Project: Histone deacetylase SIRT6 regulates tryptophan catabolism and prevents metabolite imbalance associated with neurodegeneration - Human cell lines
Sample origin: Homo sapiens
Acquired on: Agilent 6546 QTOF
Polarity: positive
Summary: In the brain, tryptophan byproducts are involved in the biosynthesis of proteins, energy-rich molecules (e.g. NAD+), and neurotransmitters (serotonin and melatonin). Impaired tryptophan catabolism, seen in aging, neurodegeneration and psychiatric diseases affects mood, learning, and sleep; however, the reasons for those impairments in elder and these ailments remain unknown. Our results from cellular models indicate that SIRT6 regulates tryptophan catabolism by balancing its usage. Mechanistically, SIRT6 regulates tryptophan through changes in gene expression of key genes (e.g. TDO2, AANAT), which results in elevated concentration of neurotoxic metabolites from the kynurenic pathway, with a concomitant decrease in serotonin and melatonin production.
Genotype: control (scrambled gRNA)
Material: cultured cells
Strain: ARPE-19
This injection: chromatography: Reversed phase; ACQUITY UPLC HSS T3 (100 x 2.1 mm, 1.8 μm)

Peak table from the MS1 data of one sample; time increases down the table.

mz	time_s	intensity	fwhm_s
200.237	624	3.3e4	6
316.248	625	1.1e5	5
471.183	626	2.4e4	5
263.122	626	2.0e4	6
144.138	627	1.2e5	5
246.152	631	2.3e4	11
252.193	632	1.4e5	5
230.211	632	1.4e5	5
369.271	632	2.2e4	5
151.112	634	2.4e4	5
285.130	635	7.2e4	5
381.147	635	2.5e4	5
312.232	636	4.4e4	5
200.164	637	1.1e5	5
213.146	639	4.8e4	5
251.161	639	1.7e4	14
173.165	640	4.0e4	5
162.112	641	2.2e4	281
269.138	641	2.0e4	5
291.120	641	1.9e4	8
327.214	641	1.9e4	5
506.171	642	1.5e5	5
484.189	642	1.3e5	5
917.067	642	2.8e4	123
302.115	644	9.4e4	5
295.013	644	6.8e4	5
396.117	644	4.5e4	4
257.172	644	2.7e4	6
277.128	645	3.4e4	5
643.224	647	2.0e4	5
59.049	649	2.3e4	8
115.112	649	2.1e4	5
208.190	649	2.1e4	5
230.247	650	6.9e4	5
386.289	650	3.0e4	6
916.398	650	2.5e4	127
457.131	651	6.5e4	5
406.202	651	2.6e4	6
158.154	652	6.0e4	5
237.157	654	2.8e4	5
215.175	654	2.1e4	6
258.206	655	3.7e4	4
225.196	655	2.1e4	6
269.258	656	1.8e4	6
643.224	657	5.4e4	8
365.277	659	5.6e4	6
917.402	659	2.1e4	114
763.679	660	2.6e4	120
205.120	660	1.8e4	5
302.305	661	4.0e4	6
916.732	661	2.9e4	127
764.014	661	1.8e4	120
261.109	662	4.2e4	6
346.331	662	2.9e4	5
151.112	662	2.6e4	8
255.158	662	2.2e4	6
763.345	665	2.3e4	123
257.172	665	1.9e4	5
669.203	666	5.4e4	5
258.278	666	3.8e4	5
412.305	666	2.0e4	5
643.224	669	2.8e4	6
353.229	669	2.0e4	8
185.153	670	1.3e5	10
230.211	670	4.1e4	6
167.143	670	3.5e4	5
233.151	670	2.1e4	5
223.109	670	2.1e4	5
202.180	670	2.0e4	8
193.158	670	2.0e4	5
758.684	670	1.7e4	143
388.305	671	7.6e4	6
335.105	671	4.3e4	10
172.169	672	2.3e4	5
227.125	674	1.5e5	5
205.143	674	4.5e4	5
260.167	674	2.5e4	5
926.076	674	1.8e4	96
241.179	675	3.2e4	6
250.177	676	8.4e4	13
228.195	676	7.7e4	13
158.154	676	7.7e4	5
885.073	676	2.1e4	95
344.279	678	1.2e5	5
339.177	678	4.4e4	5
214.253	678	1.9e4	8
273.253	678	1.9e4	13
61.039	679	8.4e4	348
230.247	680	1.5e5	5
239.127	680	2.5e4	5
228.268	683	4.0e4	6
211.130	683	1.9e4	5
224.146	684	1.2e5	5
283.093	684	4.5e4	6
306.169	684	3.0e4	6
278.138	684	2.1e4	5
198.185	685	7.0e4	6
207.135	685	4.0e4	6
157.122	685	3.8e4	6
194.117	685	2.1e4	318
261.111	685	1.9e4	8
930.482	688	3.3e4	178
294.240	689	3.5e4	5
255.159	690	4.5e4	5
194.151	690	3.7e4	5
378.239	690	3.0e4	6
265.141	691	6.2e4	6
243.159	691	1.9e4	5
184.169	693	6.2e4	5
223.063	694	1.1e5	5
83.060	695	2.0e4	241
355.245	696	8.4e4	5
333.263	696	4.6e4	6
251.125	700	4.4e4	5
931.485	700	2.2e4	183
302.305	700	1.9e4	8
409.178	701	2.7e4	6
454.154	701	2.5e4	153
271.187	703	1.6e5	6
249.206	703	5.4e4	6
239.164	703	4.2e4	6
236.164	703	3.4e4	5
920.996	703	2.1e4	163
266.232	703	2.0e4	6
659.239	703	1.7e4	172
255.159	704	1.3e5	5
272.186	704	9.3e4	5
277.141	704	8.4e4	5
300.216	704	5.4e4	5
293.114	704	4.0e4	5
941.975	704	2.6e4	203
295.189	704	1.8e4	6
214.089	705	1.3e5	6
351.213	705	9.7e4	5
455.383	706	3.0e4	5
270.315	709	9.0e4	5
225.148	709	1.9e4	5
337.234	710	2.8e4	6
704.690	710	2.4e4	149
201.184	711	3.0e4	10
118.094	714	3.3e4	10
613.330	714	2.5e4	143
424.320	714	2.0e4	5
981.496	715	3.2e4	132
287.244	715	2.0e4	5
654.332	716	1.8e4	128
300.289	718	1.2e5	6
229.119	718	2.9e4	6
304.175	719	1.2e5	5
332.206	719	9.2e4	5
919.491	719	6.6e4	168
658.237	719	6.1e4	170
113.059	719	3.8e4	5
934.008	719	2.2e4	182
277.179	720	9.8e4	6
541.638	720	2.3e4	128
930.983	721	3.2e4	184
251.161	723	4.5e4	5
137.132	723	3.8e4	6
81.070	723	1.8e4	5
295.187	724	4.5e4	5
290.232	724	2.2e4	5
745.249	724	1.8e4	149
919.993	725	6.3e4	165
309.203	725	5.0e4	5
157.122	725	2.5e4	5
654.667	725	1.8e4	115
371.326	726	3.5e4	5
595.655	726	2.0e4	128
372.310	728	7.0e4	5
812.455	729	4.9e4	158
980.994	729	3.1e4	143
186.185	730	5.4e4	4
449.148	730	5.1e4	10
446.310	730	4.8e4	5
466.174	730	2.7e4	10
189.090	730	1.8e4	5
471.130	730	1.7e4	11
302.305	731	2.7e4	6
893.481	733	4.5e4	142
918.685	733	2.8e4	189
292.102	734	4.5e4	160
223.096	735	8.9e4	5
245.078	735	7.7e4	6
380.255	735	5.7e4	6
177.054	735	5.3e4	5
920.494	735	3.9e4	177
229.119	735	2.2e4	5
104.070	735	1.9e4	287
811.953	736	5.6e4	153
92.005	736	3.5e4	135
219.137	736	1.8e4	5
947.451	736	1.7e4	129
256.299	738	2.7e4	9
910.987	738	2.1e4	157
919.688	738	1.8e4	169
329.004	738	1.7e4	5
892.979	739	4.6e4	145
311.184	739	3.5e4	5
333.166	739	2.8e4	5
221.153	740	4.7e4	5
220.145	740	2.0e4	5
710.414	740	1.9e4	154
228.195	741	4.4e4	6
890.654	741	3.6e4	160
209.153	741	2.2e4	6
367.209	741	2.1e4	5
110.008	741	1.7e4	182
704.356	743	2.0e4	153
409.174	744	7.4e4	5
468.307	744	6.8e4	5
773.944	744	6.8e4	163
70.991	744	2.1e4	135
387.192	745	5.6e4	5
404.219	745	2.7e4	5
497.332	746	7.8e4	5
515.319	746	7.5e4	5
493.337	746	4.1e4	5
449.348	746	3.5e4	4
434.311	746	2.6e4	5
277.177	746	1.9e4	8
812.957	748	2.7e4	160
639.223	748	2.3e4	165
787.959	750	6.8e4	174
216.138	751	5.4e4	4
329.229	751	5.2e4	6
89.008	751	4.9e4	117
981.997	751	2.1e4	133
910.485	753	2.1e4	159
437.193	754	1.4e5	6
453.166	754	9.8e4	6
366.139	754	9.0e4	173
432.237	754	9.0e4	5
415.211	754	4.5e4	4
466.378	754	2.1e4	8
309.213	755	1.8e4	6
213.148	756	6.9e4	5
69.993	756	4.9e4	137
195.138	756	4.3e4	5
774.947	756	3.2e4	159
111.521	758	2.4e4	129
336.141	759	6.9e4	5
323.146	759	5.9e4	11
359.217	759	4.4e4	5
90.055	759	2.3e4	371
328.357	759	2.3e4	8
318.190	759	2.3e4	5
107.085	759	1.9e4	9
300.289	760	8.8e4	6
814.965	760	3.6e4	147
288.253	761	1.5e5	5
310.235	761	1.3e5	6
91.008	761	5.9e4	143
242.284	761	4.2e4	8
427.313	761	3.6e4	6
924.501	761	2.4e4	154
295.190	763	8.7e4	5
250.216	764	8.9e4	10
291.243	764	7.3e4	10
788.461	764	6.0e4	174
244.227	764	4.6e4	5
121.101	764	4.6e4	10
83.085	764	4.3e4	10
151.148	764	4.2e4	9
125.096	764	3.9e4	10
227.211	764	3.6e4	6
109.101	764	3.5e4	10
149.132	764	3.3e4	9
95.085	764	3.3e4	9
249.182	764	2.5e4	9
272.258	764	2.4e4	11
125.132	764	2.0e4	9
285.203	765	1.0e5	6
200.200	765	9.4e4	6
280.248	765	4.1e4	4
213.148	765	3.8e4	5
91.039	765	3.7e4	4
815.467	765	3.5e4	150
297.110	765	2.5e4	5
225.148	765	2.2e4	5
801.904	765	2.1e4	89
57.070	765	2.0e4	6
241.177	766	1.1e5	5
219.195	766	3.7e4	5
143.959	768	2.8e4	119
124.964	768	1.8e4	135
112.018	769	8.9e4	135
257.114	769	1.7e4	14
480.393	770	2.2e4	8
402.357	771	9.9e4	5
92.503	773	5.4e4	130
328.357	773	3.5e4	8
925.003	773	2.3e4	162
184.985	774	1.6e5	149
198.185	775	5.3e4	6
337.234	776	7.9e4	6
360.310	776	5.3e4	5
197.153	776	4.6e4	6
332.279	776	3.2e4	6
244.226	776	1.9e4	5
332.330	778	1.5e5	6
227.164	782	5.7e4	5
337.140	782	2.7e4	6
360.216	782	2.6e4	8
214.216	782	2.4e4	9
335.219	782	1.7e4	50
270.315	783	4.2e4	11
547.471	783	3.1e4	190
249.182	785	5.1e4	5
272.258	785	4.3e4	8
227.200	785	2.3e4	8
228.174	787	2.1e4	5
337.234	789	1.4e5	5
332.279	789	3.2e4	5
315.252	789	2.7e4	5
360.310	789	2.3e4	5
353.208	789	2.2e4	5
454.313	789	2.2e4	5
186.981	792	7.0e4	140
815.968	792	2.0e4	147
170.096	793	1.3e5	5
360.180	793	9.0e4	5
326.377	794	1.1e5	6
826.457	794	1.8e4	162
887.562	794	1.8e4	179
399.357	799	3.0e4	5
421.339	799	1.8e4	5
167.070	800	5.3e4	6
297.082	800	4.1e4	5
209.153	802	6.3e4	9
158.154	802	3.1e4	5
225.148	802	1.9e4	5
282.206	802	1.8e4	8
508.425	803	6.8e4	6
236.029	804	3.0e4	5
294.227	805	6.1e4	6
322.258	805	3.6e4	6
299.182	807	1.3e5	6
277.200	807	1.8e4	5
65.013	808	3.2e4	367
311.126	808	2.0e4	5
807.499	809	2.7e4	207
506.434	810	1.8e4	5
414.238	812	9.4e4	5
437.311	812	7.6e4	5
430.388	812	6.0e4	6
391.164	812	4.7e4	5
496.338	812	2.5e4	5
431.297	812	1.9e4	5
426.341	812	1.7e4	5
347.218	813	3.9e4	6
387.271	813	3.2e4	6
325.236	813	2.4e4	6
370.295	813	2.4e4	6
382.315	813	1.7e4	5
200.200	814	1.4e5	6
377.135	815	4.4e4	6
394.347	815	4.1e4	5
400.211	815	3.3e4	6
343.245	815	2.1e4	6
167.033	817	8.6e4	5
301.140	817	4.4e4	5
149.023	817	3.9e4	5
825.957	817	1.8e4	158
221.153	819	3.6e4	5
165.091	819	2.6e4	4
197.153	820	7.7e4	5
338.341	822	1.8e4	41
261.105	824	5.5e4	8
283.088	824	4.2e4	8
298.346	827	5.9e4	15
279.101	828	9.3e4	5
518.320	828	6.6e4	6
408.364	828	4.1e4	6
325.143	828	3.7e4	4
372.135	829	2.5e4	5
546.487	834	2.6e4	28
312.229	835	1.3e5	8
336.310	835	1.2e5	14
267.172	835	1.1e5	6
289.153	835	9.5e4	6
357.260	835	7.7e4	14
308.279	835	6.7e4	11
269.208	835	5.2e4	13
352.305	835	3.5e4	14
325.143	837	5.5e4	5
370.200	837	4.9e4	5
291.252	837	2.4e4	11
228.232	838	2.7e4	5
342.300	840	2.4e4	9
319.224	840	1.8e4	15
327.156	842	2.7e4	5
904.589	842	2.0e4	150
374.253	843	2.6e4	6
351.177	843	1.9e4	6
266.211	844	1.3e5	15
221.153	844	2.8e4	11
238.180	844	2.2e4	14
172.169	845	2.9e4	6
824.526	845	2.2e4	175
